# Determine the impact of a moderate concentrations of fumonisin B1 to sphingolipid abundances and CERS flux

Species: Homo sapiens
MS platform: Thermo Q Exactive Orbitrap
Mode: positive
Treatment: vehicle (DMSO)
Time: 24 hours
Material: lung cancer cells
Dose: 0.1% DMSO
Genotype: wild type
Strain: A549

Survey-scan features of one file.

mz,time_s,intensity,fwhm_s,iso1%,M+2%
332.331,393,9.2e5,7,22,-
542.427,393,4.1e5,5,26,-
355.321,394,2.3e5,6,23,-
247.227,394,1.7e6,5,16,-
264.254,394,4.2e5,5,15,-
269.209,395,4.2e5,5,13,-
356.280,395,3.2e5,5,22,-
500.278,396,3.7e5,5,24,9
498.401,398,5.3e5,5,21,-
634.453,398,1.5e5,6,36,-
356.247,400,2.0e5,5,16,-
312.254,400,2.3e5,5,17,-
454.374,401,6.4e5,5,22,-
329.317,402,6.5e5,6,18,-
313.322,402,3.1e5,8,18,-
590.427,402,1.6e5,6,27,-
329.211,403,4.2e5,6,21,-
732.548,403,1.6e5,5,42,-
500.278,404,6.2e5,5,26,9
410.348,405,7.1e5,5,-,-
487.356,405,3.7e5,5,-,-
313.159,405,2.1e5,5,21,-
403.233,406,8.2e5,5,21,-
688.521,406,2.6e5,5,32,-
411.347,407,2.5e5,8,27,-
444.300,407,2.4e5,5,16,-
488.326,407,2.2e5,5,24,-
304.248,407,4.7e5,6,12,-
287.222,407,4.7e5,5,16,-
494.325,407,4.4e5,9,24,-
355.285,407,1.6e5,12,23,-
397.332,408,3.8e5,12,24,-
459.266,408,2.6e5,5,26,-
297.164,409,6.2e5,5,26,-
414.358,409,4.4e5,12,25,-
310.238,409,1.8e5,5,19,-
267.175,409,1.6e5,4,21,-
366.322,410,5.6e5,5,18,-
644.495,410,3.5e5,5,34,8
349.295,410,2.1e5,5,18,-
517.331,410,2.1e5,5,31,-
452.278,410,1.7e5,6,24,-
445.309,411,2.3e5,5,27,-
363.197,411,8.7e5,7,19,4
385.179,411,3.9e5,7,21,-
301.216,411,2.9e5,6,19,-
269.190,411,1.8e5,8,-,-
502.375,411,1.6e5,8,25,-
400.343,411,1.6e5,7,24,-
299.201,413,8.7e5,6,21,-
600.469,413,4.8e5,5,27,5
309.279,413,3.1e5,6,20,-
316.227,413,2.4e5,6,26,-
348.275,414,2.6e5,6,15,-
322.295,415,4.2e5,6,16,-
544.341,415,3.4e5,5,28,-
305.269,415,3.4e5,5,18,-
509.338,415,6.4e5,5,22,-
316.285,415,2.9e5,6,18,-
486.350,415,1.9e5,5,-,-
311.180,416,6.5e5,5,24,-
365.267,416,3.4e5,5,19,-
343.285,416,2.3e5,5,18,-
504.335,416,1.9e5,5,24,-
482.325,416,1.7e5,5,28,-
326.378,416,1.6e5,8,24,-
556.443,417,7.4e5,4,26,4
283.263,417,6.9e5,5,17,-
265.253,417,1.7e5,4,17,-
332.321,417,2.0e5,6,22,-
592.351,418,1.2e6,5,26,5
574.341,418,8.1e5,5,24,5
614.333,418,3.8e5,5,27,6
609.378,418,2.5e5,5,30,-
379.321,418,1.6e5,6,23,-
526.294,420,4.2e5,5,30,14
311.295,420,1.7e6,5,20,2
289.323,420,1.6e6,6,19,2
539.312,420,4.5e5,5,20,-
261.243,420,4.3e5,6,13,-
328.321,420,3.7e5,5,22,27
524.276,420,3.4e5,5,29,13
306.328,420,3.3e5,6,-,-
746.563,420,2.4e5,6,40,-
329.316,421,6.2e5,6,16,-
467.291,421,2.3e5,5,22,-
512.417,421,7.7e5,5,26,4
300.290,422,4.0e5,6,22,16
568.341,423,3.3e5,5,31,-
702.537,423,2.9e5,6,38,-
520.341,423,2.1e5,6,27,-
544.341,424,7.0e5,6,28,6
372.160,424,1.8e5,7,-,-
315.175,425,1.5e6,5,25,3
348.275,425,6.6e5,6,19,-
284.331,425,5.7e5,10,19,-
468.390,425,8.8e5,5,24,3
526.317,425,6.7e5,5,22,-
486.325,426,7.8e5,5,23,3
311.180,426,7.2e5,6,23,-
332.321,426,2.5e5,5,18,-
521.362,426,2.2e5,5,26,-
313.274,426,1.8e5,9,21,-
658.511,426,3.6e5,6,32,7
400.343,427,2.2e5,6,24,-
526.294,427,8.0e5,5,27,11
524.276,428,6.1e5,5,27,9
530.288,428,2.3e5,5,29,-
496.341,429,1.2e6,5,27,4
402.358,429,4.5e5,7,20,-
285.243,429,2.4e5,16,18,-
379.321,429,1.6e5,7,29,-
269.248,429,4.4e5,17,-,-
393.181,429,2.0e5,5,25,-
424.364,430,1.1e6,5,21,3
480.158,430,2.7e5,4,28,16
330.246,431,1.1e6,5,18,5
463.131,431,2.7e5,5,25,19
258.279,431,5.4e5,7,18,-
614.485,431,5.0e5,5,27,6
331.331,431,4.4e5,7,16,-
308.343,431,1.9e5,6,-,-
228.232,432,2.4e5,7,12,-
390.170,433,9.6e5,5,26,3
372.160,433,3.9e5,5,24,-
454.293,434,1.9e5,5,21,-
570.458,435,5.1e5,6,25,5
399.359,435,3.4e5,5,23,-
380.337,436,1.5e6,5,-,-
381.337,436,7.0e5,7,23,-
363.311,436,4.7e5,5,20,-
311.180,436,2.0e6,6,28,3
398.363,436,4.0e5,7,26,20
385.293,436,2.5e5,5,-,-
351.172,436,1.7e5,6,26,-
570.356,437,2.9e5,5,37,-
504.309,437,1.6e5,5,31,-
360.362,439,2.9e5,7,26,-
416.337,439,2.3e5,7,21,-
651.324,439,5.7e5,4,47,12
320.171,440,1.9e6,259,-,-
353.130,440,1.4e6,5,21,7
518.322,440,1.1e6,5,28,4
646.369,440,6.1e5,4,49,13
526.432,440,5.8e5,5,24,9
360.232,440,2.8e5,5,27,-
297.164,440,1.8e5,5,30,-
601.336,440,1.7e5,5,27,-
346.274,440,2.9e5,5,26,-
400.342,440,1.8e5,7,-,-
356.262,441,2.0e5,5,26,-
336.311,441,2.0e6,5,20,-
319.284,441,1.3e6,5,20,-
529.325,441,3.4e5,5,19,-
546.356,441,2.3e5,5,29,-
528.309,441,2.2e5,6,32,-
522.356,442,1.3e6,5,24,5
383.352,442,6.9e5,6,25,-
341.266,442,3.9e5,5,22,-
400.379,442,2.8e5,6,24,-
346.180,442,2.3e5,5,27,-
544.338,442,1.7e5,5,28,-
526.314,442,1.7e5,5,38,-
383.316,442,1.6e5,9,35,-
365.342,443,3.3e5,5,23,-
405.334,443,3.5e5,5,25,-
242.284,444,2.6e5,6,15,-
397.368,444,1.6e5,6,27,-
454.293,445,5.2e5,5,21,16
336.326,445,5.2e5,6,23,-
482.406,445,4.2e5,7,27,-
321.206,445,1.8e5,4,20,-
480.309,447,1.0e6,5,22,8
504.309,447,3.3e5,5,26,-
292.285,448,1.2e6,5,16,-
297.240,448,6.3e5,5,15,-
492.325,450,1.7e6,5,28,4
475.298,450,8.5e5,5,29,4
497.280,450,2.1e5,5,24,-
283.263,451,3.3e5,18,-,-
299.258,451,2.4e5,20,-,-
329.190,451,2.0e5,5,29,-
352.321,452,6.0e5,6,21,-
544.338,452,4.9e5,5,27,4
253.214,452,3.4e5,5,14,-
515.388,454,6.7e5,5,29,4
379.238,454,1.3e6,5,26,3
250.087,454,3.6e5,5,15,-
716.553,454,1.9e5,5,31,-
303.232,454,1.9e5,6,19,-
343.285,454,1.6e5,5,23,-
362.212,454,1.6e5,5,25,-
255.232,455,5.0e5,5,15,-
453.394,456,2.0e5,8,28,-
438.380,456,3.3e5,13,-,-
504.309,457,2.2e5,5,28,-
502.291,457,2.3e5,5,22,-
480.309,458,1.4e6,5,25,11
269.190,458,1.9e5,7,22,-
420.333,458,1.2e6,5,24,3
